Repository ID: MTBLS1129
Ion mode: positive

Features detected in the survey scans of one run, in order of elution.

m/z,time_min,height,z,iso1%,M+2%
893.245,3.77,5.5e3,-,-,-
773.412,3.77,4.9e3,-,-,-
773.166,3.77,4.7e3,-,-,-
946.701,3.77,4.2e3,-,-,-
653.072,3.77,3.8e3,-,-,-
933.756,3.77,3.8e3,2,77,-
761.581,3.78,2.6e4,1,54,-
914.694,3.78,2.3e4,-,-,-
913.689,3.78,2.3e4,-,-,-
768.240,3.78,1.7e4,-,-,-
921.887,3.78,1.2e4,-,-,-
768.571,3.78,1.0e4,-,-,-
921.479,3.78,9.7e3,1,37,-
658.778,3.78,6.6e3,-,-,-
918.484,3.78,6.5e3,-,-,-
918.684,3.78,6.4e3,-,-,-
765.406,3.78,5.4e3,3,139,-
653.214,3.78,5.3e3,-,-,-
658.493,3.78,5.2e3,-,-,-
767.901,3.78,5.2e3,1,75,-
658.921,3.78,5.0e3,-,-,-
892.996,3.78,4.9e3,2,69,-
922.277,3.78,4.9e3,-,-,-
921.279,3.78,4.2e3,-,-,-
918.286,3.78,4.2e3,-,-,-
774.559,3.78,3.8e3,-,-,-
918.890,3.78,3.7e3,-,-,-
765.736,3.78,5.9e3,-,-,-
929.481,3.78,4.3e3,-,-,-
747.404,3.78,3.9e3,-,-,-
385.147,3.79,2.1e4,1,16,-
443.253,3.79,7.7e3,-,-,-
279.092,3.82,8.7e3,-,-,-
272.933,3.82,8.4e3,-,-,-
204.174,3.82,5.5e3,-,-,-
759.569,3.82,5.5e3,-,-,-
676.797,3.83,1.4e4,2,65,-
844.250,3.83,1.2e4,-,-,-
844.451,3.83,1.1e4,-,-,-
844.048,3.83,1.1e4,1,25,-
844.654,3.83,6.6e3,-,-,-
668.815,3.83,4.6e3,2,90,-
844.851,3.83,3.9e3,-,-,-
657.823,3.83,9.7e3,2,64,-
236.999,3.84,5.3e3,-,-,-
315.176,3.84,4.3e3,-,-,-
758.567,3.85,1.3e4,-,-,-
361.199,3.85,6.9e3,-,-,-
847.297,3.86,4.5e3,-,-,-
782.563,3.90,8.1e3,1,39,-
810.587,3.90,3.9e3,-,-,-
398.761,3.90,5.4e3,-,-,-
786.596,3.91,8.6e3,-,-,-
780.550,3.91,5.7e3,-,-,-
784.580,3.91,5.7e3,-,-,-
126.994,3.91,3.8e3,-,-,-
449.241,3.94,6.8e3,-,-,-
759.580,3.94,4.6e3,-,-,-
785.585,3.95,4.8e3,-,-,-
760.581,3.95,1.9e4,-,-,-
399.768,3.95,7.2e3,-,-,-
787.598,3.95,5.3e3,-,-,-
883.534,3.95,4.1e3,-,-,-
514.237,3.96,5.2e3,-,-,-
806.569,3.96,4.0e3,-,-,-
808.586,3.97,4.7e3,-,-,-
942.233,3.97,3.8e3,-,-,-
257.975,3.97,3.7e3,-,-,-
721.245,3.98,4.5e3,-,-,-
441.274,3.99,2.9e4,1,23,-
759.569,3.99,4.8e3,-,-,-
762.597,3.99,3.9e3,-,-,-
714.380,4.00,8.1e3,3,105,-
241.979,4.01,2.2e4,-,-,-
188.919,4.01,1.4e4,-,-,-
273.955,4.01,8.0e3,-,-,-
738.059,4.04,4.2e3,3,126,-
414.335,4.04,6.9e3,-,-,-
479.250,4.05,1.6e4,-,-,-
439.257,4.05,1.2e4,-,-,-
456.261,4.05,6.0e3,-,-,-
788.615,4.06,5.0e3,-,-,-
126.989,4.07,3.8e3,-,-,-
846.778,4.07,4.6e3,3,136,-
787.606,4.08,4.1e3,-,-,-
846.944,4.08,6.0e3,2,61,-
761.593,4.09,5.9e3,-,-,-
830.471,4.09,5.5e3,-,-,-
185.111,4.09,3.8e3,-,-,-
781.554,4.10,5.1e3,-,-,-
471.282,4.10,8.2e3,1,27,-
780.546,4.12,3.8e3,-,-,-
296.117,4.13,7.5e3,-,-,-
299.108,4.14,6.1e3,-,-,-
992.346,4.14,4.4e3,-,-,-
988.763,4.14,1.5e4,-,-,-
988.940,4.14,9.4e3,-,-,-
933.834,4.14,8.3e3,1,37,-
987.586,4.14,7.0e3,-,-,-
990.115,4.14,4.0e3,-,-,-
782.561,4.15,7.2e3,1,51,-
989.820,4.15,5.9e3,-,-,-
990.819,4.15,6.7e3,-,-,-
810.591,4.16,5.0e3,-,-,-
936.051,4.16,3.8e3,-,-,-
993.173,4.16,4.7e3,-,-,-
808.584,4.16,4.6e3,-,-,-
375.233,4.17,5.3e3,-,-,-
439.260,4.17,6.3e3,-,-,-
799.083,4.19,3.7e3,-,-,-
213.145,4.19,5.2e3,-,-,-
479.229,4.20,1.4e4,1,27,-
441.761,4.20,1.1e4,-,-,-
126.989,4.20,3.8e3,-,-,-
471.183,4.21,2.7e4,1,18,-
357.137,4.21,4.7e3,-,-,-
487.153,4.21,4.1e3,-,-,-
469.269,4.23,1.1e4,1,28,-
126.994,4.25,4.0e3,-,-,-
455.674,4.26,3.1e4,-,-,-
455.788,4.26,1.1e4,-,-,-
786.581,4.26,6.7e3,-,-,-
177.953,4.26,4.5e3,-,-,-
837.188,4.26,4.4e3,-,-,-
836.936,4.26,3.8e3,-,-,-
851.785,4.27,2.0e4,-,-,-
786.267,4.27,1.1e4,-,-,-
929.130,4.27,2.3e4,-,-,-
851.949,4.27,1.4e4,-,-,-
786.344,4.27,1.1e4,-,-,-
929.490,4.27,9.4e3,-,-,-
854.869,4.27,4.6e3,-,-,-
479.143,4.28,3.1e4,1,18,98
929.311,4.28,1.6e4,-,-,-
439.161,4.28,5.4e3,-,-,-
292.073,4.28,4.4e3,-,-,-
202.215,4.29,1.1e4,-,-,-
290.074,4.29,9.6e3,-,-,-
353.227,4.31,4.7e3,-,-,-
262.110,4.32,5.3e3,-,-,-
987.746,4.32,4.0e3,-,-,-
199.184,4.35,1.1e4,-,-,-
126.989,4.35,4.5e3,-,-,-
262.239,4.35,1.3e4,-,-,-
262.236,4.36,1.1e4,-,-,-
219.899,4.36,3.7e3,-,-,-
257.975,4.36,3.8e3,-,-,-
760.588,4.38,5.9e3,1,59,-
126.995,4.38,4.5e3,-,-,-
226.215,4.39,3.9e3,-,-,-
851.953,4.40,4.1e3,-,-,-
246.151,4.40,1.8e4,1,15,-
216.098,4.41,5.0e3,-,-,-
210.187,4.43,4.8e3,-,-,-
147.035,4.45,4.1e3,-,-,-
255.945,4.47,1.4e4,-,-,-
627.532,4.48,3.7e3,-,-,-
236.999,4.50,5.7e3,-,-,-
758.567,4.51,4.4e3,-,-,-
316.055,4.51,1.5e4,-,-,-
261.107,4.54,4.4e3,-,-,-
296.210,4.55,4.2e3,-,-,-
218.151,4.55,5.2e3,-,-,-
557.219,4.57,1.0e4,1,25,-
761.591,4.58,4.2e3,-,-,-
273.955,4.60,3.8e3,-,-,-
287.173,4.60,7.6e3,-,-,-
367.136,4.62,7.2e3,-,-,-
255.945,4.64,1.3e4,-,-,-
250.177,4.64,1.2e4,1,16,-
256.954,4.64,4.0e3,-,-,-
272.933,4.65,9.5e3,-,-,-
239.966,4.66,8.7e3,-,-,-
301.075,4.67,4.6e3,-,-,-
362.191,4.68,3.8e3,-,-,-
257.975,4.68,3.8e3,-,-,-
90.507,4.68,4.6e3,-,-,-
129.978,4.68,4.2e3,-,-,-
126.995,4.69,4.8e3,-,-,-
761.587,4.69,3.9e3,-,-,-
177.951,4.69,4.4e3,-,-,-
461.323,4.70,4.1e3,-,-,-
247.176,4.71,5.1e3,-,-,-
344.211,4.71,4.3e3,1,33,-
223.063,4.72,4.4e3,-,-,-
130.966,4.73,2.9e4,-,-,-
260.166,4.73,5.3e3,-,-,-
156.041,4.76,9.3e3,2,17,-
147.034,4.76,4.3e3,-,-,-
208.943,4.77,7.0e3,-,-,-
236.999,4.77,5.7e3,-,-,-
359.288,4.78,5.1e3,-,-,-
206.189,4.78,3.9e3,-,-,-
260.166,4.79,7.9e3,-,-,-
158.027,4.80,2.6e4,-,-,-
255.942,4.81,1.3e4,-,-,-
177.953,4.82,4.3e3,-,-,-
353.155,4.83,6.9e3,-,-,-
603.533,4.83,3.8e3,-,-,-
168.024,4.85,4.3e3,-,-,-
